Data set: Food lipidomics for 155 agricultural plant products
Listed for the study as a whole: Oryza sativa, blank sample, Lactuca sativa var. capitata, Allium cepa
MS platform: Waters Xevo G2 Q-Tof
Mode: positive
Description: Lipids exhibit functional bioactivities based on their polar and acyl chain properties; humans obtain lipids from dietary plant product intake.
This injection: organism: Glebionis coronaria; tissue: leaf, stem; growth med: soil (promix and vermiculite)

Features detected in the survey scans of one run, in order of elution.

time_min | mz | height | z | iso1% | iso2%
0.75 | 200.085 | 4.6e2 | - | - | -
0.75 | 202.120 | 3.5e2 | - | - | -
0.75 | 144.984 | 7.5e2 | - | - | -
0.75 | 163.112 | 3.3e2 | - | - | -
0.76 | 169.066 | 3.2e2 | - | - | -
0.76 | 203.181 | 9.1e2 | 1 | 19 | -
0.76 | 188.960 | 8.1e2 | - | - | -
0.76 | 147.933 | 8.3e2 | - | - | -
0.76 | 218.151 | 5.7e2 | - | - | -
0.77 | 190.952 | 5.1e2 | - | - | -
0.77 | 228.062 | 3.0e2 | - | - | -
0.78 | 227.065 | 7.7e2 | - | - | -
0.78 | 195.139 | 3.5e2 | - | - | -
0.78 | 289.289 | 5.9e2 | - | - | -
0.78 | 270.207 | 4.7e2 | - | - | -
0.78 | 197.000 | 4.1e2 | - | - | -
0.79 | 182.989 | 5.0e2 | - | - | -
0.79 | 219.171 | 3.8e2 | - | - | -
0.79 | 343.222 | 3.4e2 | - | - | -
0.79 | 213.144 | 9.6e2 | - | - | -
0.79 | 227.062 | 8.7e2 | 1 | 27 | -
0.79 | 221.195 | 4.4e2 | - | - | -
0.79 | 225.152 | 3.6e2 | - | - | -
0.80 | 221.188 | 4.1e2 | - | - | -
0.81 | 203.177 | 9.2e2 | - | - | -
0.81 | 343.228 | 5.3e2 | - | - | -
0.81 | 277.183 | 3.4e2 | - | - | -
0.82 | 190.962 | 5.3e2 | - | - | -
0.82 | 199.079 | 4.5e2 | - | - | -
0.82 | 146.982 | 4.0e2 | - | - | -
0.82 | 202.120 | 3.4e2 | - | - | -
0.82 | 191.182 | 3.3e2 | - | - | -
0.83 | 227.066 | 6.5e2 | - | - | -
0.83 | 144.976 | 4.2e2 | - | - | -
0.84 | 215.028 | 2.9e2 | - | - | -
0.84 | 249.093 | 5.8e2 | - | - | -
0.84 | 244.262 | 4.5e2 | - | - | -
0.85 | 155.975 | 5.4e2 | - | - | -
0.85 | 343.232 | 4.3e2 | - | - | -
0.85 | 146.986 | 3.0e2 | - | - | -
0.85 | 188.960 | 6.1e2 | - | - | -
0.85 | 125.105 | 5.1e2 | - | - | -
0.85 | 289.291 | 4.6e2 | - | - | -
0.86 | 153.130 | 4.2e2 | - | - | -
0.86 | 191.177 | 2.9e2 | - | - | -
0.86 | 170.125 | 3.8e2 | - | - | -
0.87 | 188.953 | 3.2e2 | - | - | -
0.87 | 129.104 | 3.2e2 | - | - | -
0.88 | 171.151 | 3.3e2 | - | - | -
0.88 | 293.214 | 5.8e2 | - | - | -
0.88 | 249.095 | 5.3e2 | - | - | -
0.88 | 225.145 | 3.1e2 | - | - | -
0.89 | 153.126 | 5.1e2 | - | - | -
0.90 | 209.187 | 4.3e2 | - | - | -
0.90 | 190.956 | 5.2e2 | - | - | -
0.91 | 293.211 | 4.5e2 | - | - | -
0.91 | 228.160 | 4.4e2 | - | - | -
0.91 | 118.087 | 4.4e2 | - | - | -
0.91 | 197.003 | 3.6e2 | - | - | -
0.92 | 149.933 | 7.1e2 | - | - | -
0.92 | 182.124 | 6.5e2 | - | - | -
0.92 | 599.412 | 3.1e2 | - | - | -
0.93 | 452.324 | 9.2e2 | - | - | -
0.93 | 144.984 | 9.0e2 | 1 | 7 | -
0.93 | 147.933 | 7.2e2 | - | - | -
0.93 | 391.282 | 3.1e2 | - | - | -
0.93 | 190.965 | 3.5e2 | - | - | -
0.94 | 170.130 | 5.6e2 | - | - | -
0.94 | 155.973 | 4.1e2 | - | - | -
0.95 | 240.170 | 7.6e2 | - | - | -
0.96 | 188.958 | 6.2e2 | - | - | -
0.96 | 197.000 | 5.9e2 | - | - | -
0.97 | 190.958 | 5.7e2 | - | - | -
0.98 | 452.318 | 9.3e2 | - | - | -
0.98 | 199.082 | 3.2e2 | - | - | -
1.00 | 452.326 | 8.0e2 | - | - | -
1.00 | 241.206 | 4.9e2 | - | - | -
1.00 | 452.309 | 6.7e2 | - | - | -
1.01 | 199.077 | 3.1e2 | - | - | -
1.01 | 435.168 | 2.9e2 | - | - | -
1.02 | 149.027 | 3.3e2 | - | - | -
1.02 | 215.106 | 3.9e2 | - | - | -
1.02 | 169.103 | 3.0e2 | - | - | -
1.03 | 169.068 | 4.8e2 | - | - | -
1.03 | 154.080 | 3.9e2 | - | - | -
1.03 | 452.336 | 3.0e2 | - | - | -
1.04 | 221.118 | 5.3e2 | - | - | -
1.04 | 616.412 | 3.5e2 | - | - | -
1.04 | 182.987 | 3.2e2 | - | - | -
1.04 | 433.142 | 3.0e2 | - | - | -
1.04 | 170.128 | 5.6e2 | - | - | -
1.05 | 190.959 | 7.0e2 | - | - | -
1.05 | 171.148 | 4.1e2 | - | - | -
1.05 | 436.169 | 3.1e2 | - | - | -
1.05 | 177.056 | 9.1e2 | - | - | -
1.05 | 221.123 | 3.8e2 | - | - | -
1.05 | 169.065 | 3.2e2 | - | - | -
1.05 | 146.984 | 3.2e2 | - | - | -
1.06 | 239.156 | 6.1e2 | - | - | -
1.06 | 435.168 | 3.6e2 | - | - | -
1.08 | 169.099 | 3.9e2 | - | - | -
1.08 | 433.153 | 3.3e2 | - | - | -
1.09 | 146.982 | 5.4e2 | - | - | -
1.09 | 149.932 | 7.4e2 | - | - | -
1.10 | 600.416 | 1.3e3 | - | - | -
1.10 | 309.224 | 6.5e2 | - | - | -
1.10 | 139.046 | 4.7e2 | - | - | -
1.10 | 327.236 | 3.2e2 | - | - | -
1.11 | 241.202 | 4.4e2 | - | - | -
1.11 | 118.088 | 5.2e2 | - | - | -
1.11 | 316.324 | 3.3e2 | - | - | -
1.11 | 149.937 | 3.9e2 | - | - | -
1.12 | 188.964 | 5.2e2 | - | - | -
1.12 | 601.421 | 5.8e2 | - | - | -
1.13 | 433.140 | 5.8e2 | - | - | -
1.13 | 391.263 | 4.9e2 | - | - | -
1.13 | 182.987 | 3.7e2 | - | - | -
1.15 | 207.161 | 4.4e2 | - | - | -
1.15 | 714.515 | 3.5e2 | - | - | -
1.15 | 309.222 | 3.3e2 | - | - | -
1.15 | 149.024 | 3.2e2 | - | - | -
1.15 | 188.959 | 6.2e2 | - | - | -
1.15 | 317.324 | 3.9e2 | - | - | -
1.15 | 617.409 | 3.7e2 | - | - | -
1.16 | 254.182 | 4.8e2 | - | - | -
1.16 | 633.411 | 3.3e2 | - | - | -
1.17 | 197.000 | 4.2e2 | - | - | -
1.17 | 182.989 | 3.9e2 | - | - | -
1.17 | 373.251 | 3.5e2 | - | - | -
1.17 | 453.296 | 3.2e2 | - | - | -
1.18 | 220.115 | 4.4e2 | - | - | -
1.18 | 170.132 | 3.7e2 | - | - | -
1.18 | 207.169 | 3.3e2 | - | - | -
1.19 | 220.112 | 3.6e2 | - | - | -
1.19 | 373.256 | 3.1e2 | - | - | -
1.21 | 147.933 | 8.1e2 | - | - | -
1.21 | 277.222 | 6.7e2 | - | - | -
1.21 | 391.269 | 3.3e2 | - | - | -
1.22 | 694.404 | 6.5e2 | - | - | -
1.22 | 316.277 | 5.3e2 | - | - | -
1.22 | 199.170 | 3.8e2 | - | - | -
1.22 | 190.960 | 6.8e2 | - | - | -
1.22 | 188.962 | 5.1e2 | - | - | -
1.23 | 254.180 | 6.9e2 | - | - | -
1.23 | 327.225 | 2.9e2 | - | - | -
1.25 | 316.317 | 1.2e3 | - | - | -
1.25 | 267.177 | 5.7e2 | - | - | -
1.25 | 277.217 | 4.7e2 | - | - | -
1.25 | 601.411 | 5.0e2 | - | - | -
1.26 | 694.394 | 5.7e2 | - | - | -
1.26 | 171.151 | 3.9e2 | - | - | -
1.27 | 267.161 | 5.9e2 | - | - | -
1.27 | 519.315 | 3.8e2 | - | - | -
1.29 | 149.929 | 7.0e2 | - | - | -
1.29 | 383.267 | 5.1e2 | - | - | -
1.31 | 191.071 | 9.5e2 | - | - | -
1.31 | 251.128 | 4.1e2 | - | - | -
1.31 | 699.357 | 3.9e2 | - | - | -
1.31 | 383.247 | 3.7e2 | 1 | 22 | -
1.31 | 146.979 | 3.5e2 | - | - | -
1.31 | 317.291 | 8.7e2 | - | - | -
1.32 | 167.035 | 8.4e2 | - | - | -
1.32 | 210.086 | 3.4e2 | - | - | -
1.33 | 301.139 | 5.1e2 | - | - | -
1.33 | 170.124 | 3.4e2 | - | - | -
1.34 | 353.272 | 5.9e2 | - | - | -
1.34 | 282.164 | 4.9e2 | - | - | -
1.34 | 206.086 | 4.6e2 | - | - | -
1.35 | 265.138 | 8.1e2 | - | - | -
1.35 | 383.260 | 3.4e2 | - | - | -
1.35 | 325.149 | 3.1e2 | - | - | -
1.35 | 519.331 | 6.5e2 | - | - | -
1.36 | 188.960 | 7.9e2 | - | - | -
1.36 | 170.129 | 5.5e2 | - | - | -
1.37 | 147.931 | 1.2e3 | - | - | -
1.37 | 519.325 | 7.0e2 | - | - | -
1.37 | 695.403 | 3.5e2 | - | - | -
1.37 | 219.176 | 3.3e2 | - | - | -
1.38 | 316.318 | 9.9e2 | - | - | -
1.39 | 618.432 | 6.2e2 | - | - | -
1.39 | 171.145 | 5.9e2 | - | - | -
1.39 | 190.955 | 5.4e2 | - | - | -
1.39 | 146.982 | 3.2e2 | - | - | -
1.40 | 1011.844 | 3.0e2 | - | - | -
1.40 | 619.430 | 3.0e2 | - | - | -
1.40 | 601.421 | 9.5e2 | - | - | -
1.40 | 169.125 | 4.3e2 | - | - | -
1.41 | 247.226 | 2.9e2 | - | - | -
1.42 | 1009.286 | 3.2e2 | - | - | -
1.43 | 1007.814 | 8.7e2 | - | - | -
1.43 | 602.420 | 3.6e2 | - | - | -
1.44 | 1007.797 | 9.4e2 | - | - | -
1.44 | 618.433 | 3.3e2 | - | - | -
1.44 | 1009.304 | 3.3e2 | - | - | -
1.45 | 149.932 | 7.6e2 | - | - | -
1.45 | 279.232 | 6.8e2 | - | - | -
1.46 | 538.317 | 3.9e2 | - | - | -
1.46 | 190.959 | 7.8e2 | - | - | -
1.47 | 144.984 | 5.5e2 | - | - | -
1.47 | 181.120 | 4.3e2 | - | - | -
